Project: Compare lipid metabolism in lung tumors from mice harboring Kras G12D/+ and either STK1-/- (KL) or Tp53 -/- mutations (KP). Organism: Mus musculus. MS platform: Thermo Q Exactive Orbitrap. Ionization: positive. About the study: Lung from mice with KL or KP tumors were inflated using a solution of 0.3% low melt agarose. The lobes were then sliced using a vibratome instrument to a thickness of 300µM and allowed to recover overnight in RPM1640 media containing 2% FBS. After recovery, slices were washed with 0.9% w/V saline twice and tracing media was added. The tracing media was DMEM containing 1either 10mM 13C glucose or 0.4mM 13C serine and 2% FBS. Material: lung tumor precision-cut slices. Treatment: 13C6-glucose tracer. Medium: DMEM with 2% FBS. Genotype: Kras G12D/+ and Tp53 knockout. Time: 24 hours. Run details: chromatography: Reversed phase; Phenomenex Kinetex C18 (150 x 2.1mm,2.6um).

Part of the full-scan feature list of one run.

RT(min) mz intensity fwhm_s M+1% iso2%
10.50 725.512 9.4e5 18 - -
10.50 910.542 7.2e5 5 50 -
10.51 650.513 1.1e6 5 48 -
10.51 924.559 1.0e6 5 49 24
10.52 927.568 1.3e6 5 65 -
10.53 903.568 2.5e6 6 42 -
10.53 678.507 1.6e6 5 - -
10.53 884.544 1.5e6 5 - -
10.54 879.569 2.8e6 5 48 12
10.54 876.559 2.5e6 5 49 17
10.54 862.541 2.3e6 5 50 16
10.54 886.541 1.4e6 6 57 15
10.54 674.592 1.1e6 19 25 -
10.55 526.482 4.4e6 5 33 14
10.55 712.512 3.3e6 5 44 10
10.55 717.467 1.6e6 5 39 -
10.55 859.532 1.5e6 6 - -
10.55 718.531 1.0e6 5 39 -
10.55 536.515 9.1e5 5 37 -
10.55 538.522 7.8e5 4 39 -
10.56 695.485 2.1e6 5 44 11
10.56 534.508 7.4e5 5 - -
10.57 860.542 2.2e6 5 54 -
10.57 623.385 1.3e6 5 41 -
10.57 664.602 1.2e6 30 - -
10.57 781.532 7.8e5 12 49 -
10.58 814.543 3.5e6 6 47 14
10.58 671.503 1.3e6 5 51 -
10.58 819.499 1.2e6 5 48 -
10.58 769.500 9.6e5 7 47 -
10.58 566.454 8.2e5 6 33 -
10.59 720.517 3.0e6 5 45 10
10.59 680.521 2.0e6 5 33 9
10.59 621.375 2.0e6 5 33 -
10.59 673.588 2.0e6 18 - -
10.59 786.527 1.5e6 5 52 -
10.59 843.516 1.0e6 9 51 -
10.59 723.526 7.8e5 6 46 -
10.59 763.511 7.3e5 6 49 58
10.60 777.506 3.2e6 5 34 -
10.60 759.495 1.6e6 5 54 18
10.60 647.503 1.6e6 6 43 -
10.60 829.554 7.7e5 6 51 -
10.60 795.516 2.2e6 7 54 -
10.60 826.543 2.0e6 7 56 -
10.60 817.498 1.2e6 6 60 -
10.60 783.525 8.6e5 5 34 -
10.61 812.543 3.5e6 6 48 -
10.61 809.517 2.3e6 7 44 14
10.61 836.543 2.1e6 6 52 -
10.61 819.516 9.5e5 6 47 -
10.61 831.498 7.2e5 6 41 -
10.62 818.563 1.1e6 6 39 -
10.63 711.495 1.4e6 5 - -
10.63 703.500 1.2e6 6 48 -
10.64 700.490 2.8e6 6 37 -
10.64 793.498 2.6e6 4 51 -
10.64 794.562 1.7e6 5 48 -
10.64 747.516 1.2e6 5 54 -
10.64 777.535 9.0e5 5 27 -
10.65 771.516 6.0e6 5 52 11
10.65 735.563 7.1e5 7 - -
10.66 729.504 1.1e6 5 45 -
10.67 676.490 6.0e6 8 37 16
10.67 679.500 4.4e6 11 41 18
10.67 743.482 3.0e6 4 37 -
10.67 908.594 1.6e6 5 - -
10.67 884.593 1.1e6 6 - -
10.68 608.464 3.0e6 7 - -
10.68 859.788 1.0e6 38 - -
10.68 822.563 1.0e6 5 44 -
10.68 564.537 9.5e5 5 37 -
10.68 850.250 8.2e5 5 63 58
10.68 566.544 7.5e5 5 - -
10.69 744.547 3.5e6 6 37 -
10.69 727.521 2.4e6 5 34 -
10.69 1430.835 9.3e5 6 88 -
10.69 664.490 9.1e5 6 48 -
10.69 908.523 8.4e5 5 - -
10.69 562.530 8.2e5 6 - -
10.69 1604.025 8.1e5 4 105 60
10.69 667.500 7.5e5 5 - -
10.70 803.521 3.8e6 6 43 15
10.70 778.522 3.2e6 16 - -
10.70 905.513 2.9e6 5 53 15
10.70 838.559 2.6e6 9 50 18
10.70 741.537 1.4e6 6 41 27
10.70 724.510 1.0e6 5 - -
10.70 560.523 8.3e5 6 50 -
10.71 821.532 2.0e6 6 48 18
10.71 855.775 1.7e6 40 - -
10.71 753.515 9.6e5 5 45 -
10.71 844.580 7.2e5 8 - -
10.72 766.521 2.8e6 6 48 15
10.72 1766.055 1.0e6 4 116 66
10.72 771.552 7.3e5 4 - -
10.72 750.506 7.0e5 7 - -
10.72 632.532 6.6e5 5 63 -
10.73 746.531 3.0e6 6 40 -
10.73 871.757 2.9e6 54 - -
10.73 909.588 2.4e6 6 47 -
10.73 785.510 2.0e6 6 41 18
10.73 753.573 1.4e6 5 52 -
10.73 892.562 1.4e6 6 50 47
10.73 777.573 1.2e6 8 50 -
10.73 555.292 1.1e6 7 23 -
10.73 997.795 9.0e5 38 90 -
10.73 913.601 8.4e5 5 51 74
10.73 569.218 8.0e5 4 - -
10.73 636.546 7.7e5 5 57 -
10.74 849.754 4.4e6 39 47 43
10.74 975.820 2.9e6 47 - -
10.74 856.775 2.9e6 51 85 48
10.74 873.763 2.7e6 47 - -
10.74 779.525 1.9e6 17 - -
10.74 750.564 1.7e6 5 51 -
10.74 798.736 1.1e6 40 - -
10.74 1718.057 2.0e6 6 113 65
10.74 853.768 1.8e6 36 - -
10.74 854.771 1.6e6 38 - -
10.74 1742.056 1.5e6 5 103 45
10.74 773.615 1.5e6 8 43 -
10.74 907.796 9.7e5 35 76 75
10.74 1319.233 9.5e5 26 - -
10.74 634.539 8.9e5 11 50 -
10.74 807.548 8.4e5 9 50 -
10.74 795.726 8.2e5 31 - -
10.74 814.559 8.0e5 6 47 -
10.75 774.563 6.2e6 17 51 11
10.75 880.774 5.3e6 59 - -
10.75 729.516 3.5e6 7 38 27
10.75 857.514 2.0e6 7 49 -
10.75 852.765 1.9e6 40 - -
10.75 737.510 1.8e6 5 - -
10.75 1694.058 1.7e6 5 120 66
10.75 634.480 1.3e6 6 44 -
10.75 865.552 1.1e6 6 71 38
10.75 608.533 9.2e5 6 60 -
10.75 944.769 9.0e5 39 - -
10.75 869.566 8.1e5 5 80 65
10.76 885.588 2.5e6 5 46 35
10.76 881.514 2.1e6 7 - -
10.76 1721.067 1.6e6 6 87 45
10.76 882.781 1.2e6 44 - -
10.76 1670.057 9.2e5 5 96 62
10.76 884.805 8.2e5 54 - -
10.76 767.595 7.7e5 5 57 -
10.76 994.785 7.2e5 36 88 -
10.76 872.576 6.9e5 7 54 74
10.77 882.578 1.9e6 4 - -
10.77 755.521 1.6e6 6 52 -
10.77 861.588 1.4e6 6 - -
10.77 612.546 1.3e6 7 48 -
10.77 709.529 1.3e6 6 52 87
10.77 790.559 1.2e6 4 - -
10.77 614.553 9.7e5 9 48 -
10.77 713.543 8.8e5 6 49 72
10.77 889.602 8.1e5 7 57 109
10.78 512.467 7.3e6 6 32 23
10.78 974.817 4.2e6 59 - -
10.78 804.539 1.9e6 8 - -
10.78 868.562 1.8e6 6 - -
10.78 1184.770 1.7e6 5 63 44
10.78 734.496 1.5e6 16 - -
10.78 800.580 1.5e6 9 - -
10.78 610.539 1.3e6 8 52 -
10.78 1001.835 8.2e5 13 - -
10.79 647.421 3.1e6 5 36 -
10.79 932.796 1.8e6 46 30 -
10.79 877.795 1.3e6 41 - -
10.79 665.432 1.2e6 4 46 -
10.79 882.518 1.2e6 6 - -
10.79 1243.751 9.6e5 9 45 -
10.79 606.525 7.4e5 7 - -
10.79 682.458 6.7e5 4 - -
10.80 725.542 7.1e6 5 40 13
10.80 903.784 7.8e5 19 - -
10.81 537.487 1.7e6 4 27 -
10.81 974.794 1.1e6 39 - -
10.81 801.536 3.2e6 4 43 14
10.81 817.498 1.1e6 4 45 -
10.82 717.553 5.8e6 6 42 9
10.82 797.732 2.2e6 41 - -
10.82 929.584 1.6e6 5 54 -
10.83 926.574 2.9e6 6 56 -
10.83 652.528 1.5e6 11 - -
10.83 798.563 1.5e6 9 40 -
10.83 845.590 9.7e5 6 69 -
10.83 912.558 8.5e5 6 45 -
10.83 1606.041 8.1e5 4 100 -
10.84 909.548 2.0e6 5 40 -
10.84 1542.026 1.3e6 5 104 52
10.84 828.563 1.2e6 6 54 -
10.84 775.531 9.7e5 5 - -
10.84 1548.045 9.4e5 4 60 -
10.84 801.583 8.6e5 10 74 -
10.84 779.593 6.7e5 6 - -
10.84 1582.041 6.6e5 6 85 58
10.85 811.521 1.4e6 10 - -
10.85 584.533 1.1e6 6 - -
10.85 793.498 9.6e5 5 - -
10.85 801.552 7.9e5 4 53 -
10.86 794.563 7.2e6 5 39 10
10.86 791.552 5.2e6 5 39 19
10.86 1494.026 4.1e6 4 95 40
10.86 777.537 3.8e6 6 36 -
10.86 1500.047 2.6e6 4 64 37
10.86 588.546 2.3e6 5 41 -
10.86 590.553 2.3e6 7 38 -
10.86 1518.025 1.8e6 5 87 55
10.86 592.560 1.6e6 6 27 -
10.86 809.542 1.4e6 4 43 -
10.86 1524.047 1.1e6 5 94 43
10.86 782.602 1.1e6 5 53 52
10.86 585.536 8.7e5 5 - -
10.86 582.526 8.5e5 5 55 -
10.86 810.517 8.2e5 9 - -
10.86 792.517 7.5e5 5 - -
10.86 762.565 7.2e5 9 - -
10.87 881.585 6.0e6 10 42 -
10.87 769.498 4.5e6 7 33 -
10.87 538.482 3.5e6 7 42 23
10.87 611.474 3.4e6 6 43 -
10.87 774.526 2.4e6 5 - -
10.87 750.564 2.2e6 5 48 -
10.87 586.539 1.9e6 6 56 -
10.87 1527.048 1.9e6 4 98 42
10.87 1632.057 1.1e6 6 102 57
10.87 911.604 1.1e6 6 40 -
10.87 763.570 8.1e5 7 - -
10.87 735.499 7.2e5 16 - -
10.87 826.593 6.6e5 9 - -
10.87 615.488 6.6e5 6 - -
10.87 864.558 4.5e6 10 53 -
10.87 1244.784 1.6e6 6 67 20
10.87 768.517 1.4e6 5 - -
10.87 794.722 1.3e6 39 - -
10.87 894.579 7.6e5 5 57 -
10.87 778.590 7.1e5 6 - -
10.87 1511.052 7.0e5 4 92 -
10.88 888.558 5.9e6 7 54 -
10.88 613.481 1.4e6 5 - -
10.89 862.624 1.6e6 6 54 -
10.89 775.517 7.8e5 7 - -
10.89 844.614 6.7e5 7 - -
10.90 785.542 2.2e6 6 52 22
10.90 761.543 1.5e6 6 50 -
10.90 907.530 9.1e5 11 57 -
10.90 769.520 7.9e5 4 - -
10.91 808.511 5.2e6 14 52 -
10.91 785.515 3.1e6 12 33 44
10.91 566.417 2.4e6 6 29 -
10.91 916.599 1.5e6 5 52 -
10.91 1209.746 1.0e6 6 64 -
10.91 744.516 1.0e6 5 - -
10.91 714.505 7.4e5 7 - -
10.92 760.511 7.0e6 13 42 -
10.92 726.506 5.7e6 6 45 -
10.92 870.754 4.9e6 52 - -
10.92 796.548 1.8e6 5 56 -
10.92 1249.738 1.5e6 5 68 27
10.92 872.760 1.3e6 47 - -
10.92 763.521 1.1e6 10 - -
10.92 1024.676 9.4e5 5 60 -
10.92 905.756 7.1e5 19 - -
10.93 892.600 4.2e6 5 46 14
10.93 821.532 1.4e6 5 47 -
10.94 634.480 5.6e6 6 34 15
10.94 649.518 4.0e6 11 41 11
10.94 1320.237 1.0e6 26 - -
10.94 693.516 7.8e5 14 - -
10.94 784.511 6.5e6 13 - -
10.94 838.559 3.1e6 5 59 -
10.94 563.503 2.8e6 6 31 -
10.94 637.490 2.6e6 5 44 39
10.94 844.579 1.3e6 4 - -
10.94 929.756 6.8e5 18 - -
10.95 669.637 4.9e6 56 - -
10.95 881.777 3.6e6 57 - -
10.95 757.574 2.7e6 4 42 14
10.95 976.823 1.3e6 47 - -
10.95 776.521 8.9e5 7 - -
10.96 814.558 7.3e6 5 56 15
10.96 797.531 3.9e6 5 49 -
10.96 820.578 3.8e6 5 46 15
10.96 612.592 3.6e6 21 43 -
10.96 803.552 1.6e6 5 51 -
10.96 690.506 1.5e6 13 37 -
10.96 817.568 1.4e6 5 30 -
10.96 713.510 1.3e6 5 - -
10.96 749.531 1.1e6 4 - -
10.96 673.589 9.2e5 16 57 -
10.96 800.542 7.0e5 10 - -
10.96 824.579 6.6e5 6 - -
10.97 796.578 5.9e6 6 34 11
10.97 779.552 2.6e6 5 - -
10.97 831.570 8.6e5 5 - -
10.97 705.552 7.8e5 5 - -
10.97 676.527 7.4e5 4 62 -
10.98 897.548 7.0e5 6 65 -
10.99 894.617 6.6e5 4 64 -
11.00 802.519 2.1e6 6 43 -
11.00 914.573 2.0e6 6 51 16
11.00 670.640 1.3e6 54 - -
11.00 814.542 8.3e5 5 - -
11.00 752.561 6.8e5 9 - -
11.01 731.531 5.1e6 11 48 17
11.01 705.596 3.3e6 5 22 34
11.01 700.487 2.5e6 5 48 -
11.01 637.518 1.5e6 6 50 -
11.01 1458.035 1.2e6 4 84 43
11.01 730.527 1.2e6 6 - -
11.01 891.535 9.2e5 5 - -
11.01 1359.016 8.2e5 4 82 57
11.01 787.558 7.8e5 6 - -
11.01 811.557 7.3e5 6 - -
11.01 703.496 6.9e5 4 - -
11.01 752.521 4.7e6 10 40 -
11.01 886.579 3.2e6 5 59 -
11.01 893.584 1.2e6 4 53 -
11.01 1356.004 1.0e6 3 - -
11.02 613.518 5.7e6 5 48 11
11.02 589.518 3.3e6 9 46 -
11.02 873.548 2.8e6 5 53 21
11.02 755.531 2.5e6 8 45 -
11.02 616.528 1.7e6 5 45 -
11.02 849.548 1.3e6 5 68 -
11.02 834.527 1.1e6 12 - -
11.02 837.642 1.0e6 6 46 -
11.02 854.646 6.7e5 5 - -
11.03 890.574 4.5e6 5 49 14
11.03 592.528 1.6e6 9 - -
11.03 866.575 1.3e6 5 52 -
11.03 867.535 1.0e6 5 - -
11.04 1081.698 2.8e6 5 53 23
11.04 810.528 2.5e6 14 68 -
11.04 696.474 2.2e6 5 53 -
11.04 821.553 2.1e6 5 65 -
11.04 561.524 1.6e6 6 46 -
11.05 862.578 1.3e6 5 - -
11.05 820.548 7.6e5 4 - -
11.06 748.548 4.0e6 11 50 -
11.06 613.271 2.9e6 5 29 -
11.06 751.557 1.7e6 10 - -
11.06 726.526 1.5e6 5 - -
11.06 576.586 1.2e6 5 60 -
11.06 570.567 1.2e6 5 50 -
11.06 580.599 1.0e6 5 - -
11.06 558.526 9.7e5 5 - -
11.06 557.522 8.8e5 5 - -
11.06 772.548 8.5e5 7 - -
11.06 559.529 8.3e5 4 - -
11.06 1401.015 8.1e5 4 56 -
11.06 569.563 6.7e5 5 - -
11.07 566.553 2.6e6 5 48 -
11.07 564.546 2.6e6 5 55 -
11.07 1065.703 2.0e6 5 70 -
11.07 1446.026 1.2e6 3 91 -
11.07 1452.044 1.0e6 3 - -
11.07 572.573 8.8e5 6 - -
11.07 756.596 8.6e5 5 - -
11.07 575.583 6.6e5 5 - -
11.08 729.537 5.7e6 4 50 -
11.08 743.553 2.9e6 5 34 26
11.08 562.539 1.9e6 5 - -
11.08 560.533 1.3e6 5 - -
11.08 563.543 1.3e6 5 - -
11.08 578.593 1.2e6 5 49 -
11.08 574.580 1.0e6 5 - -
11.08 561.536 9.7e5 5 - -
11.08 757.536 9.5e5 7 - -
11.08 758.603 7.1e5 6 - -
11.08 745.498 2.1e6 6 - -
11.08 568.560 2.1e6 5 - -
11.08 1560.057 1.1e6 4 97 58
11.08 719.531 1.0e6 12 - -
11.08 840.574 9.5e5 8 - -
11.08 751.519 9.4e5 5 - -
11.09 840.557 6.0e6 6 42 13
11.09 776.579 5.9e6 5 38 12
11.09 857.584 4.9e6 5 48 15
11.09 793.548 2.4e6 5 - -
11.09 787.528 1.8e6 5 27 -
11.09 805.535 1.5e6 5 - -
11.09 732.552 1.5e6 5 46 -
11.09 776.522 1.3e6 4 - -
11.09 649.401 1.3e6 5 47 -
11.09 823.547 1.2e6 4 37 -
11.09 709.585 1.1e6 5 - -
11.09 707.578 8.3e5 4 - -
11.10 657.234 2.2e6 6 23 -
11.10 709.608 1.9e6 5 - -
11.10 799.548 1.3e6 5 - -
11.10 802.538 1.2e6 6 - -
11.10 778.558 9.8e5 10 - -
11.10 536.276 8.7e5 4 - -
11.11 1033.733 4.1e6 5 59 21
11.11 816.574 2.4e6 5 53 -
11.11 786.527 2.1e6 12 - -
11.11 1229.771 1.9e6 6 68 -
